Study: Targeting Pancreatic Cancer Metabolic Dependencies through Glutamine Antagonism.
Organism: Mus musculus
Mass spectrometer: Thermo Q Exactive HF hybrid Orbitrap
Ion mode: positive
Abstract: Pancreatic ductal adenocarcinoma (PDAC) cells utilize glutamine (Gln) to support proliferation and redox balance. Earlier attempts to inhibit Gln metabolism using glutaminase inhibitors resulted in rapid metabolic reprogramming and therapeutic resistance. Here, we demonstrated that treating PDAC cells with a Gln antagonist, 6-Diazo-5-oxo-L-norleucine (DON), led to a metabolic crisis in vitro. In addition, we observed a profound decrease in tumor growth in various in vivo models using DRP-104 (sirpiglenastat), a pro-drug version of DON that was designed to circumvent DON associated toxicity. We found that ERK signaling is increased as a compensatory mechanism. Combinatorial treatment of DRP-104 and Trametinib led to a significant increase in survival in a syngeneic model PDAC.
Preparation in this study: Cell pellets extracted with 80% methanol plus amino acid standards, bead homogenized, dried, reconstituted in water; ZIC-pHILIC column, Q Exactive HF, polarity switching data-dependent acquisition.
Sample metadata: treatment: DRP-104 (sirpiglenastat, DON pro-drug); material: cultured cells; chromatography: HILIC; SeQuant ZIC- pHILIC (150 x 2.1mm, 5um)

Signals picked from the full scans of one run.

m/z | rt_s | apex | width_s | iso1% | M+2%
242.2222 | 303 | 1.1e5 | 72 | - | -
121.8756 | 303 | 1.1e5 | 8 | - | -
77.9895 | 303 | 8.3e4 | 10 | - | -
121.8529 | 303 | 8.1e4 | 11 | - | -
326.2067 | 303 | 3.6e4 | 77 | - | -
388.0182 | 303 | 3.4e4 | 63 | - | -
212.0387 | 305 | 1.2e5 | 30 | - | -
121.8986 | 305 | 8.7e4 | 24 | - | -
233.1492 | 305 | 3.7e4 | 37 | - | -
78.0123 | 306 | 8.6e4 | 21 | - | -
249.1846 | 306 | 4.0e4 | 101 | - | -
121.8974 | 307 | 8.9e4 | 11 | - | -
77.9884 | 307 | 8.0e4 | 6 | - | -
146.0270 | 307 | 6.1e4 | 23 | - | -
121.8746 | 307 | 6.1e4 | 9 | - | -
138.0548 | 307 | 3.3e4 | 69 | - | -
87.0558 | 307 | 3.3e4 | 18 | - | -
211.9845 | 307 | 3.2e4 | 9 | - | -
106.0866 | 309 | 3.6e4 | 26 | - | -
213.0947 | 312 | 1.9e5 | 7 | - | -
134.0600 | 312 | 1.6e5 | 18 | - | -
121.0398 | 312 | 1.3e5 | 22 | - | -
124.0758 | 312 | 5.0e4 | 19 | - | -
137.0457 | 312 | 4.2e4 | 28 | - | -
212.1497 | 313 | 1.1e5 | 11 | - | -
77.9902 | 313 | 7.9e4 | 7 | - | -
284.3306 | 313 | 7.7e4 | 113 | - | -
275.0811 | 313 | 5.6e4 | 30 | - | -
202.1798 | 313 | 4.1e4 | 57 | - | -
331.0015 | 313 | 3.4e4 | 121 | - | -
139.0501 | 315 | 9.8e4 | 29 | - | -
77.9897 | 315 | 7.0e4 | 11 | - | -
78.0012 | 315 | 6.8e4 | 26 | - | -
134.0811 | 315 | 3.2e4 | 18 | - | -
815.6953 | 316 | 1.1e5 | 199 | - | -
121.8778 | 316 | 1.1e5 | 22 | - | -
165.0909 | 316 | 3.5e4 | 33 | - | -
121.8559 | 317 | 9.5e4 | 10 | - | -
816.6429 | 317 | 8.7e4 | 114 | - | -
487.5224 | 317 | 5.3e4 | 27 | - | -
